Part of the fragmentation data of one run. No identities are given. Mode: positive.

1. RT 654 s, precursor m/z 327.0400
73.029/2
73.047/2
89.060/27
91.058/15
98.985/100
116.995/4
133.086/12
174.992/8
268.978/5
270.995/2
285.009/4

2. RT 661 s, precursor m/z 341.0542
73.047/13
87.045/3
91.058/100
92.057/4
93.037/3
114.074/3
118.087/10
266.998/2
268.978/10
269.979/3
270.996/2
285.009/39
286.010/10
287.008/3
289.005/2
303.020/9
304.020/2

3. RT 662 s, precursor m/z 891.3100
169.101/41
179.086/14
181.101/11
196.112/21
197.096/47
198.099/5
200.107/5
207.112/15
209.096/12
212.007/36
214.005/43
214.123/24
224.107/100
225.090/30
225.110/16
242.117/48
243.121/4
338.146/5

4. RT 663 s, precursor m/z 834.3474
120.081/11
134.096/7
153.070/2
165.070/14
166.078/30
167.081/5
179.085/3
181.101/54
182.105/9
184.112/3
191.085/8
194.072/14
195.076/3
209.096/100
210.099/17
219.092/6
226.122/11
338.146/4

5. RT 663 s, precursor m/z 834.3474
120.081/10
134.096/7
153.070/3
165.070/13
166.078/31
167.081/5
179.085/3
181.101/56
182.104/10
184.112/4
191.085/8
194.072/15
195.076/3
209.096/100
210.099/16
219.091/7
226.122/12
338.144/3

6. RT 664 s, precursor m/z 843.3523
120.081/11
134.096/8
153.070/2
165.070/11
166.078/28
167.081/4
179.085/2
181.101/53
182.104/9
184.112/5
191.085/7
194.072/14
209.096/100
210.099/16
219.091/5
226.122/14
227.126/2
338.146/3

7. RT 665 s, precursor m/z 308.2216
59.050/3
69.045/1
98.984/1
262.216/1
283.029/1
285.045/1
290.211/26
291.214/6
306.160/5
308.221/100

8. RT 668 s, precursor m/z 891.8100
144.081/6
154.078/6
169.101/48
179.085/14
196.111/18
197.096/48
207.112/25
209.097/9
212.007/63
214.005/82
214.123/25
215.007/6
224.107/100
225.091/46
225.110/15
240.102/10
242.117/51
243.120/11

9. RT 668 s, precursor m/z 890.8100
154.078/11
161.091/11
169.101/39
179.085/17
196.111/17
197.096/50
207.081/10
207.113/20
209.096/12
212.007/78
214.005/82
214.123/22
224.107/100
225.090/56
225.110/15
240.102/14
242.117/49
338.144/9

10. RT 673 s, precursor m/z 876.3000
153.070/3
165.070/17
166.078/33
167.084/10
179.085/3
181.101/56
182.104/10
184.112/8
191.085/9
194.072/16
195.079/6
209.096/100
210.099/17
212.107/16
219.091/7
226.122/14
227.126/3
338.145/4

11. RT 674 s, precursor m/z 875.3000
153.070/3
165.070/16
166.077/35
167.082/6
179.085/3
181.101/58
182.104/9
184.112/5
191.085/9
194.072/16
195.076/3
209.096/100
210.099/17
212.106/3
214.005/3
219.091/7
226.122/12
338.145/4

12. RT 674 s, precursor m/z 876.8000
165.070/18
166.077/36
167.081/9
179.085/3
181.101/62
182.104/13
184.112/5
191.085/9
194.072/17
195.076/4
209.096/100
210.099/24
212.106/3
214.004/3
219.091/7
226.122/13
227.125/3
338.145/4

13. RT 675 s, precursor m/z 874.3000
153.070/3
165.070/17
166.077/35
167.081/5
179.085/3
181.101/61
182.104/9
184.112/4
191.085/9
194.072/17
195.076/2
209.096/100
210.099/18
212.007/3
214.004/4
219.091/7
226.122/11
338.145/4

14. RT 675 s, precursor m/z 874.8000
153.070/3
165.070/16
166.077/36
167.081/5
179.085/3
181.101/60
182.104/10
184.112/4
191.085/10
194.072/18
195.075/3
209.096/100
210.099/18
212.007/3
214.005/4
219.091/7
226.122/10
338.145/4

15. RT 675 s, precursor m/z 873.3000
153.070/3
165.070/16
166.077/34
167.081/4
179.085/3
181.101/58
182.104/8
184.112/4
191.085/9
194.072/17
209.096/100
210.099/15
212.007/4
214.004/4
219.091/7
226.122/10
338.145/4

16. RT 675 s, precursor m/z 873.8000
153.070/3
165.070/16
166.077/35
167.081/5
179.085/3
181.101/60
182.104/9
184.112/4
191.085/9
194.072/15
195.076/2
209.096/100
210.099/16
212.007/3
214.005/4
219.091/7
226.122/10
338.145/4

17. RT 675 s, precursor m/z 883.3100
153.070/3
165.070/16
166.077/33
167.081/5
179.085/3
181.101/58
182.104/9
184.112/5
191.085/9
194.072/16
195.075/3
209.096/100
210.099/17
212.006/4
214.004/4
219.091/7
226.122/14
338.146/4

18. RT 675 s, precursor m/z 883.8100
165.070/16
166.077/34
167.081/6
179.085/3
181.101/59
182.104/10
184.112/5
191.085/9
194.072/17
195.075/3
209.096/100
210.099/18
212.007/4
214.005/4
219.091/6
226.122/15
227.125/3
338.145/4

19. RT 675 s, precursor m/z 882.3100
153.070/2
165.070/15
166.077/33
167.082/4
179.085/3
181.101/59
182.104/8
184.112/5
191.085/9
194.072/17
195.075/2
209.096/100
210.099/14
212.006/4
214.005/4
219.091/7
226.122/15
338.145/4

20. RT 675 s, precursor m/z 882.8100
153.070/3
165.070/16
166.077/34
167.081/5
179.085/3
181.101/58
182.104/9
184.112/4
191.085/10
194.072/16
195.075/3
209.096/100
210.099/16
212.006/4
214.004/4
219.091/7
226.122/15
338.145/4

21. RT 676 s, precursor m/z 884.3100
165.070/17
166.077/36
167.081/6
179.085/3
181.101/58
182.104/11
184.112/5
191.085/9
194.073/17
195.076/3
209.096/100
210.099/20
212.007/3
214.005/5
219.091/7
226.122/14
227.126/3
338.145/4

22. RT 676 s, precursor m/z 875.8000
153.070/3
165.070/19
166.078/39
167.081/8
179.085/4
181.101/59
182.105/13
184.112/4
191.085/10
194.073/17
195.076/4
209.096/100
210.099/23
212.007/3
214.005/5
219.091/8
226.122/11
338.145/4

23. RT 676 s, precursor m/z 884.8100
153.070/3
165.070/18
166.077/37
167.081/7
179.085/3
181.101/59
182.104/13
184.112/5
191.085/9
194.073/15
195.076/4
209.096/100
210.099/23
214.005/6
219.091/7
226.122/13
227.126/3
338.146/4

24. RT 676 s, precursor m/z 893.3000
129.070/6
165.070/8
166.078/19
167.085/5
181.101/47
182.105/6
184.112/12
191.085/5
194.072/10
198.128/5
207.113/8
209.096/100
210.099/16
212.007/6
214.005/6
219.091/4
226.122/35
375.163/4

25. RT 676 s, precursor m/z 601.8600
127.039/8
165.070/12
166.078/24
167.086/21
181.101/53
182.104/8
194.073/9
209.096/100
210.100/17
212.006/15
214.004/18
216.077/8
226.122/23
491.025/7
493.021/7
536.047/15
537.038/6
538.042/19

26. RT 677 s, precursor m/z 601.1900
127.039/8
152.082/7
165.070/11
166.078/29
167.085/15
180.076/8
181.101/51
184.111/10
194.072/9
209.096/100
210.099/13
212.007/18
214.005/20
226.122/27
491.024/8
493.022/9
536.044/15
538.042/15

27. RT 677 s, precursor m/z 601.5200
127.039/7
152.082/6
165.070/9
166.078/22
167.085/13
181.101/47
182.104/10
194.072/8
209.096/100
210.100/18
212.007/17
214.005/16
216.076/6
226.122/25
491.025/10
493.020/8
536.045/13
538.046/13

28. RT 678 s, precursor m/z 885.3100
165.070/20
166.077/39
167.081/9
179.085/3
181.101/60
182.104/14
184.112/5
191.085/10
194.072/17
195.075/4
209.096/100
210.099/25
211.102/3
214.004/7
219.091/6
226.122/14
227.126/4
338.145/5

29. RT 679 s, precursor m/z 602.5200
127.039/8
165.070/13
166.078/25
167.085/22
181.101/55
182.104/9
184.112/9
194.073/12
209.096/100
210.099/16
212.006/16
214.004/20
216.077/7
226.122/27
491.024/8
493.020/10
536.042/13
538.041/14

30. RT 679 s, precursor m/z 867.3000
120.081/11
153.070/3
165.070/17
166.078/34
167.081/6
179.085/3
181.101/59
182.104/10
184.112/4
191.085/9
194.073/17
195.075/3
209.096/100
210.099/18
214.005/4
219.091/7
226.122/13
340.161/3

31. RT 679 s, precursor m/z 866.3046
120.081/11
153.070/3
165.070/16
166.077/35
167.081/5
179.085/3
181.101/57
182.104/9
184.112/5
191.085/9
194.072/16
209.096/100
210.099/17
212.007/3
214.005/4
219.091/7
226.122/13
340.161/4

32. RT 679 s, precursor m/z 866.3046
120.081/11
153.070/3
165.070/17
166.078/35
167.081/6
179.085/3
181.101/59
182.104/10
184.112/4
191.085/9
194.072/16
209.096/100
210.099/18
212.006/3
214.004/4
219.091/8
226.122/12
340.162/4

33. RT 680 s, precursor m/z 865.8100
120.081/10
153.070/3
165.070/16
166.077/35
167.081/5
179.085/3
181.101/56
182.104/9
184.112/5
191.085/9
194.072/17
209.096/100
210.099/16
212.007/3
214.005/3
219.091/8
226.122/13
340.161/5

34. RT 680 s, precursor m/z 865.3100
120.081/10
165.070/16
166.078/34
167.082/4
179.085/3
181.101/58
182.104/8
184.112/4
191.085/9
194.072/15
195.075/2
209.096/100
210.099/14
212.007/4
214.004/3
219.091/8
226.122/13
340.162/5

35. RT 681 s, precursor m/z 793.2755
110.072/3
120.081/9
165.070/13
166.078/33
167.081/5
179.085/3
181.101/57
182.104/10
184.112/4
191.085/8
194.073/16
209.096/100
210.099/17
212.007/4
214.005/5
219.091/7
226.122/11
338.145/5

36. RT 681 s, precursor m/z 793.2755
110.072/4
120.081/9
165.070/14
166.077/34
167.081/6
179.085/3
181.101/60
182.104/10
184.112/4
191.085/9
194.072/17
209.096/100
210.099/18
212.007/4
214.004/5
219.091/7
226.122/11
338.145/5

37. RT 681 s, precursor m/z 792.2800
110.072/3
120.081/9
165.070/12
166.077/32
167.081/5
179.085/3
181.101/58
182.104/8
184.112/4
191.085/9
194.072/16
209.096/100
210.099/14
212.007/4
214.004/4
219.091/7
226.122/11
338.145/5

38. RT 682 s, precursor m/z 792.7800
110.072/3
120.081/9
165.070/13
166.077/32
167.081/5
179.085/3
181.101/58
182.104/9
184.112/4
191.085/9
194.073/16
209.096/100
210.099/16
212.006/4
214.004/5
219.091/7
226.122/11
338.145/5

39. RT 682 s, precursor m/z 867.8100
120.081/13
153.070/3
165.070/20
166.078/37
167.081/7
179.085/4
181.101/59
182.104/11
184.112/6
191.085/9
194.072/16
209.096/100
210.099/21
214.005/3
219.091/8
226.122/12
227.126/3
340.160/5

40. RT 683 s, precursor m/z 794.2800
110.071/4
120.081/9
165.070/14
166.078/36
167.081/6
179.085/4
181.101/63
182.104/12
184.112/4
191.085/9
194.072/17
209.096/100
210.099/21
212.006/3
214.005/6
219.091/7
226.122/12
338.144/6

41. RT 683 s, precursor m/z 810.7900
120.081/12
131.049/2
165.070/10
166.077/29
167.082/4
179.085/2
181.101/54
182.104/9
184.112/5
191.085/8
194.072/14
209.096/100
210.099/17
212.006/4
214.004/5
219.091/7
226.122/15
338.145/4

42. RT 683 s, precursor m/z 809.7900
120.081/10
131.049/3
165.070/10
166.077/28
167.081/4
179.085/3
181.101/54
182.104/7
184.112/4
191.085/7
194.072/13
209.096/100
210.099/15
212.007/5
214.004/5
219.091/7
226.122/15
338.146/4

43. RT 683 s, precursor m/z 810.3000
120.081/11
153.070/2
165.070/10
166.077/27
167.081/5
181.101/53
182.104/8
184.112/4
191.085/8
194.072/15
209.096/100
210.099/16
212.007/4
214.005/4
219.091/6
226.122/15
227.125/2
338.145/4

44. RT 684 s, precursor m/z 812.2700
120.081/18
129.070/4
165.070/11
166.078/27
167.081/5
181.101/56
182.104/9
184.112/7
191.085/8
194.072/14
207.113/4
209.096/100
210.099/19
212.007/4
214.004/6
219.091/6
226.122/21
227.125/4

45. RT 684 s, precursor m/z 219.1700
203.143/9
217.104/98
219.174/100

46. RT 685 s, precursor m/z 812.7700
120.081/19
131.049/3
165.070/11
166.077/26
167.081/5
181.101/56
182.104/10
184.112/8
191.085/8
194.072/14
198.127/4
207.113/5
209.096/100
210.099/21
214.005/6
219.091/6
226.122/23
227.126/4

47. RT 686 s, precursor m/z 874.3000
153.069/3
165.070/17
166.078/39
167.081/6
179.086/2
181.101/62
182.104/10
184.112/4
191.085/9
194.072/18
195.075/3
209.096/100
210.099/17
212.007/3
214.005/4
219.091/8
226.122/12
338.145/3

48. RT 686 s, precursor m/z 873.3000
153.070/2
165.070/15
166.078/36
167.081/5
179.085/3
181.101/62
182.104/8
184.111/4
191.085/9
194.072/17
209.096/100
210.099/15
212.007/4
214.005/3
219.091/7
226.122/10
338.145/3

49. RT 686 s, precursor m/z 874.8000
153.070/4
165.070/17
166.078/36
167.081/5
179.085/3
181.101/61
182.104/11
184.111/4
191.085/10
194.072/18
195.076/3
209.096/100
210.099/19
212.006/3
214.005/4
219.091/7
226.122/10
338.145/3

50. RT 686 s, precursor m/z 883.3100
153.070/3
165.070/17
166.077/34
167.081/6
179.085/3
181.101/58
182.104/9
184.112/5
191.085/9
194.072/16
195.076/3
209.096/100
210.099/18
212.007/4
214.004/4
219.091/7
226.122/14
338.145/4

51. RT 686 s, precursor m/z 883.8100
153.069/3
165.070/18
166.078/34
167.081/6
179.085/4
181.101/59
182.104/10
184.112/6
191.085/9
194.072/16
209.096/100
210.099/19
212.007/4
214.004/5
219.091/7
226.122/15
227.125/3
338.145/4

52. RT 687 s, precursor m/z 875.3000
153.070/3
165.070/19
166.078/38
167.081/8
179.085/3
181.101/60
182.104/10
184.112/4
191.085/9
194.072/18
195.075/3
209.096/100
210.099/21
212.006/3
214.005/5
219.092/7
226.122/11
338.145/4

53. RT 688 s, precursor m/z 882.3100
153.070/3
165.070/14
166.077/32
167.082/5
179.085/3
181.101/59
182.104/8
184.112/4
191.085/8
194.072/16
198.127/3
209.096/100
210.099/14
212.007/4
214.004/4
219.091/7
226.122/15
338.146/4

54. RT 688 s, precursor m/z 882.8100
153.070/3
165.070/15
166.077/34
167.081/5
179.085/4
181.101/56
182.104/9
184.112/5
191.085/8
194.072/15
195.076/3
209.096/100
210.099/15
212.007/4
214.005/5
219.091/7
226.122/14
338.145/5

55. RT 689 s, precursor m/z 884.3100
153.070/3
165.070/17
166.078/35
167.081/6
179.085/4
181.101/59
182.104/11
184.112/4
191.085/9
194.072/16
195.075/3
209.096/100
210.099/21
212.006/4
214.004/6
219.091/8
226.122/16
338.144/4

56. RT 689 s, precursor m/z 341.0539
73.047/15
87.045/9
91.058/100
92.057/3
93.037/3
114.074/4
266.998/2
268.978/11
269.979/2
277.095/2
285.009/38
286.009/10
287.008/3
303.020/9
304.020/3

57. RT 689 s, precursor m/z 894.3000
129.070/4
165.069/7
166.077/15
167.084/2
181.101/43
182.104/8
184.112/13
191.085/3
194.072/9
198.128/4
207.112/8
209.096/100
210.099/16
212.007/4
214.005/4
219.091/2
226.122/32
227.125/3

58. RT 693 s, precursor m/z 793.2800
110.072/4
120.081/10
165.070/15
166.078/35
167.082/5
179.085/4
181.101/64
182.105/10
184.112/3
191.085/10
194.072/17
209.096/100
210.099/18
212.006/5
214.005/8
219.091/6
226.122/11
338.145/5

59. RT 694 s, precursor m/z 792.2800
110.072/3
120.081/10
165.070/11
166.077/33
167.081/5
179.085/4
181.101/62
182.104/8
184.112/3
191.085/9
194.072/17
209.096/100
210.099/16
212.006/4
214.005/4
219.091/7
226.122/10
338.145/4

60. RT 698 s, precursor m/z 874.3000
153.070/4
165.070/15
166.078/36
167.081/5
179.085/4
181.101/57
182.104/9
184.112/4
191.085/9
194.072/17
195.075/3
209.096/100
210.099/18
212.006/3
214.004/3
219.091/7
226.122/11
338.145/4

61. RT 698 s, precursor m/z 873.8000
165.070/15
166.078/34
167.081/5
179.085/3
181.101/61
182.104/9
184.112/4
191.085/9
194.072/17
195.076/2
198.127/2
209.096/100
210.099/16
212.007/3
214.005/4
219.091/8
226.122/12
338.145/3

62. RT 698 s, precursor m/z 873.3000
153.069/3
165.070/15
166.077/33
167.081/4
179.085/3
181.101/57
182.104/9
184.112/3
191.085/9
194.072/17
209.096/100
210.099/16
212.007/3
214.005/4
219.091/7
226.122/11
227.126/2
338.146/4

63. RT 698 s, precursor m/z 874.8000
153.070/2
165.070/17
166.077/37
167.081/5
179.085/3
181.101/59
182.105/9
184.112/5
191.085/9
194.072/19
195.076/3
209.096/100
210.099/18
212.006/3
214.004/4
219.091/7
226.122/9
338.144/4

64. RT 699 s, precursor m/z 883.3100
165.070/19
166.077/34
167.081/6
179.085/4
181.101/62
182.104/10
184.112/5
191.085/9
194.072/16
195.076/2
209.096/100
210.099/18
212.008/4
214.004/5
219.091/8
226.122/15
227.125/2
338.144/5

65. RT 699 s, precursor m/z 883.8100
131.049/3
165.070/16
166.077/34
167.081/5
179.085/3
181.101/60
182.104/11
184.112/6
191.085/10
194.072/17
198.127/3
209.096/100
210.099/19
214.004/4
219.091/7
226.122/15
227.126/3
338.144/4

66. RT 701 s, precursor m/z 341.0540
73.047/13
87.045/4
91.058/100
92.056/4
93.037/3
114.074/4
122.081/10
219.174/8
266.998/2
268.978/11
269.978/2
270.995/2
285.009/40
286.009/11
287.008/2
289.005/2
303.020/11

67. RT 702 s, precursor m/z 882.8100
131.049/2
153.070/3
165.070/16
166.078/30
167.081/5
179.085/3
181.101/58
182.104/8
184.112/5
191.085/8
194.072/16
209.096/100
210.099/17
212.006/4
214.005/4
219.091/7
226.122/14
338.145/3

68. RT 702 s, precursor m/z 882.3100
153.069/2
165.070/15
166.078/32
167.081/4
179.085/2
181.101/55
182.105/7
184.112/4
191.085/9
194.072/14
198.128/3
209.096/100
210.099/15
212.006/4
214.004/4
219.092/7
226.123/14
338.144/4

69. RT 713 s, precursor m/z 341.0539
73.047/13
79.022/2
87.045/4
91.058/100
93.037/3
114.074/4
268.978/11
269.977/2
277.096/2
285.009/42
286.010/9
287.008/2
303.019/9
304.020/2

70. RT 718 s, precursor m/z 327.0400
73.029/3
73.047/2
89.060/31
91.058/12
98.985/100
116.995/3
133.086/14
174.992/7
268.978/4
285.008/3

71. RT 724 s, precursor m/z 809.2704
120.081/23
165.070/14
166.078/32
167.081/5
181.101/53
182.104/10
184.112/5
191.085/9
194.072/15
207.112/3
209.096/100
210.099/18
212.006/4
214.004/5
219.091/6
226.122/10
380.120/4
398.130/5

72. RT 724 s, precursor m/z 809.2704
120.081/25
165.070/14
166.078/34
167.082/4
179.086/4
181.101/58
182.104/11
184.112/6
191.085/9
194.072/14
209.096/100
210.099/20
212.006/4
214.005/6
219.091/9
226.122/11
380.118/7
398.129/4

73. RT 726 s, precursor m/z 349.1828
136.062/2
347.230/10
349.183/100

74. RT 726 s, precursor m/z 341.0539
73.047/13
87.045/4
91.058/100
92.057/4
93.037/3
114.073/4
268.978/11
269.978/3
270.995/3
277.095/2
285.009/40
286.010/10
287.009/2
303.020/9
304.021/2

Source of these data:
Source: Theonella swinhoei
Acquired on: Q Exactive
Preparation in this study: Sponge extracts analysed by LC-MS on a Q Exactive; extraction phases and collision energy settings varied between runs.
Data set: Theonella swinhoei (white chemotype)
MassIVE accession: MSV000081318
